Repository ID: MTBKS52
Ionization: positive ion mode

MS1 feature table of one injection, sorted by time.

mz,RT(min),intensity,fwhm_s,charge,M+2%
301.142,12.58,4.6e1,5,1,-
113.967,12.58,2.7e1,11,-,-
149.023,12.60,5.4e1,4,1,-
141.962,12.61,3.9e1,4,-,-
524.300,12.63,3.9e1,4,-,-
112.516,12.65,2.8e1,10,-,-
186.973,12.68,2.3e1,5,-,-
113.963,12.70,3.1e1,8,-,-
115.964,12.71,2.9e1,27,-,-
117.961,12.71,2.0e1,4,-,-
580.320,12.73,4.4e1,4,1,-
423.308,12.73,2.8e1,8,-,-
637.214,12.74,2.4e1,3,-,-
303.687,12.76,4.2e1,4,-,-
141.960,12.76,3.4e1,17,-,-
110.018,12.76,2.9e1,32,-,-
113.014,12.76,2.6e1,32,-,-
622.367,12.77,9.5e1,5,-,-
184.987,12.77,3.8e1,20,-,-
638.366,12.77,2.2e1,4,-,-
143.958,12.78,3.3e1,17,-,-
243.885,12.81,2.5e1,13,-,-
184.983,12.82,3.9e1,4,-,-
186.974,12.89,2.6e1,4,-,-
184.986,12.90,4.0e1,9,-,-
471.247,12.91,2.8e1,8,-,-
489.254,12.92,3.1e1,6,-,-
115.964,12.92,2.9e1,27,-,-
279.232,12.92,2.7e1,3,-,-
548.362,12.93,2.7e1,5,-,-
112.518,12.93,2.6e1,3,-,-
492.275,12.93,2.3e1,4,-,-
474.267,12.95,2.2e1,7,-,-
604.204,12.95,2.0e1,3,-,-
565.204,12.96,5.3e1,11,-,-
563.201,12.96,3.0e1,7,-,-
340.356,12.96,3.6e1,15,-,-
547.329,12.96,2.7e1,3,-,-
473.152,12.97,2.8e1,7,-,-
491.276,12.98,7.5e1,9,-,-
473.264,12.98,6.0e1,7,-,-
532.274,12.98,4.8e1,4,-,-
545.378,12.99,6.7e1,4,-,-
580.316,12.99,5.6e1,3,-,-
503.266,12.99,2.6e1,5,-,-
112.515,13.00,2.7e1,10,-,-
719.858,13.00,2.3e1,6,-,-
747.425,13.01,7.3e1,3,-,-
812.447,13.01,3.4e1,6,-,-
749.392,13.01,2.6e1,5,-,-
115.966,13.01,2.4e1,5,-,-
869.444,13.01,2.3e1,4,-,-
720.348,13.01,2.2e1,6,2,-
497.293,13.01,2.2e1,8,-,-
901.476,13.02,5.4e1,3,2,-
464.212,13.02,4.1e1,4,2,-
719.357,13.02,3.5e1,5,-,-
714.457,13.02,2.2e1,6,-,-
977.440,13.02,2.0e1,5,-,-
335.260,13.03,9.1e1,7,-,-
622.370,13.03,6.7e1,6,1,-
901.462,13.03,6.1e1,4,2,-
466.713,13.03,5.0e1,5,-,-
141.984,13.03,2.9e1,8,-,-
303.687,13.04,5.6e1,3,2,-
926.419,13.04,4.6e1,4,1,-
140.993,13.08,3.3e1,5,-,-
113.962,13.09,2.4e1,8,-,-
243.885,13.09,2.2e1,5,-,-
143.959,13.10,3.3e1,6,-,-
141.959,13.10,2.3e1,8,-,-
595.290,13.12,8.3e1,4,-,-
550.411,13.12,7.9e1,5,-,-
545.382,13.12,6.8e1,5,-,-
533.402,13.12,4.7e1,3,-,-
926.419,13.12,4.1e1,4,-,-
551.393,13.12,2.9e1,6,-,-
649.396,13.12,2.1e1,2,1,-
747.427,13.12,5.8e1,3,-,-
901.977,13.12,5.4e1,3,2,-
466.709,13.12,4.8e1,5,-,-
926.435,13.12,4.6e1,5,-,-
694.452,13.12,4.3e1,5,-,-
975.442,13.12,2.8e1,5,1,-
897.496,13.13,7.5e1,4,1,-
335.258,13.13,5.9e1,4,-,-
271.187,13.13,5.0e1,2,-,-
464.213,13.13,4.7e1,4,-,-
335.148,13.13,4.5e1,4,-,-
279.198,13.14,4.9e1,5,-,-
375.243,13.16,2.0e1,3,-,-
140.994,13.19,2.8e1,8,-,-
143.959,13.21,4.2e1,27,-,-
245.225,13.22,2.3e1,8,-,-
869.487,13.23,6.9e1,8,-,-
591.086,13.23,2.4e1,10,-,-
182.965,13.23,2.2e1,6,-,-
110.016,13.23,2.2e1,18,-,-
269.966,13.23,2.0e1,4,-,-
263.235,13.23,6.6e1,9,1,-
